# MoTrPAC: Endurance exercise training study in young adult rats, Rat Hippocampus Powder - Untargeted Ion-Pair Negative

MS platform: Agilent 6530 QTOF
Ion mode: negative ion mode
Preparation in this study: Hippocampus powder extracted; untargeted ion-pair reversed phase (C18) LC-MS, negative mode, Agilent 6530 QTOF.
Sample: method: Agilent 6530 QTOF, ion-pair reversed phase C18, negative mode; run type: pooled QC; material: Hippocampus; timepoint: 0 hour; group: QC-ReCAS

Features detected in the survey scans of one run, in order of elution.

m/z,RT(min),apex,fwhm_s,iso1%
504.996,12.54,7.2e2,7,-
924.122,12.54,6.2e2,11,-
656.829,12.57,7.7e2,9,-
592.951,12.57,7.1e2,8,-
990.726,12.57,7.1e2,32,-
669.015,12.57,5.8e2,7,-
820.771,12.59,1.1e3,7,-
559.186,12.59,6.1e2,9,-
551.030,12.59,5.9e2,15,-
512.269,12.61,1.5e3,8,-
723.035,12.61,5.8e2,9,-
685.041,12.64,5.6e2,5,-
505.001,12.66,6.7e2,7,-
789.032,12.66,5.7e2,7,-
484.373,12.69,9.0e2,8,-
675.022,12.69,7.7e2,7,-
593.025,12.69,5.7e2,13,-
616.290,12.72,9.3e2,8,-
982.018,12.74,1.1e3,13,-
525.280,12.75,6.9e2,9,-
749.056,12.77,7.6e2,11,-
713.033,12.77,6.6e2,6,-
639.027,12.79,7.2e2,8,-
817.027,12.80,6.8e2,11,-
595.022,12.80,6.2e2,18,-
672.033,12.80,5.9e2,7,-
637.051,12.82,7.5e2,11,-
327.198,12.82,6.6e2,8,-
636.013,12.82,6.4e2,17,-
595.996,12.82,6.2e2,17,-
729.038,12.82,5.8e2,13,-
769.033,12.82,5.8e2,14,-
425.338,12.84,1.6e3,6,-
399.321,12.84,7.3e2,18,-
326.989,12.84,5.8e2,10,-
760.006,12.84,5.5e2,6,-
673.047,12.85,7.4e2,15,-
733.030,12.85,6.3e2,9,-
826.027,12.85,6.0e2,9,-
119.036,12.87,7.3e2,6,-
431.288,12.87,7.2e2,9,-
554.007,12.87,6.7e2,11,-
719.020,12.87,6.2e2,5,-
707.036,12.87,5.8e2,13,-
681.004,12.87,5.5e2,6,-
853.053,12.89,1.1e3,13,-
910.992,12.89,7.3e2,8,-
667.053,12.89,6.4e2,7,-
657.055,12.89,6.1e2,16,-
591.044,12.89,5.9e2,7,-
921.035,12.89,5.8e2,13,-
723.044,12.90,9.3e2,9,-
771.038,12.90,7.2e2,12,-
671.035,12.90,7.2e2,14,-
751.025,12.90,6.4e2,17,-
741.023,12.90,5.6e2,10,-
755.043,12.92,9.7e2,18,-
833.037,12.92,7.6e2,9,-
787.047,12.92,6.9e2,11,-
815.041,12.94,5.9e2,13,-
749.050,12.95,1.0e3,7,-
401.338,12.95,8.5e2,7,-
803.035,12.95,7.6e2,13,-
627.022,12.95,6.5e2,8,-
718.026,12.95,6.2e2,15,-
777.067,12.95,6.2e2,9,-
579.036,12.95,5.7e2,11,-
777.045,12.97,7.9e2,11,-
161.914,12.97,6.9e2,6,-
633.047,12.97,6.6e2,10,-
851.030,12.97,5.7e2,8,-
558.327,12.99,1.6e3,8,49
555.353,12.99,9.1e2,16,-
647.041,12.99,7.7e2,9,-
663.027,13.00,8.2e2,7,-
947.066,13.00,7.0e2,9,-
1088.974,13.00,5.9e2,11,-
825.050,13.02,7.4e2,17,-
757.027,13.02,7.3e2,5,-
684.054,13.02,5.8e2,7,-
741.038,13.04,1.3e3,10,-
675.041,13.04,1.2e3,24,-
591.025,13.04,6.6e2,12,-
1023.115,13.04,6.4e2,5,-
931.034,13.04,6.1e2,14,-
938.141,13.04,5.7e2,7,-
735.038,13.05,1.2e3,13,-
761.062,13.05,1.0e3,9,-
673.042,13.05,9.8e2,7,-
542.335,13.05,9.0e2,6,-
797.034,13.05,8.0e2,10,-
596.002,13.05,7.3e2,10,-
628.022,13.05,7.0e2,7,-
907.047,13.05,6.9e2,17,-
623.053,13.05,6.9e2,10,-
681.060,13.05,6.2e2,8,-
619.057,13.05,5.8e2,4,-
717.047,13.07,9.5e2,9,-
713.060,13.07,8.9e2,8,-
657.036,13.07,8.6e2,14,-
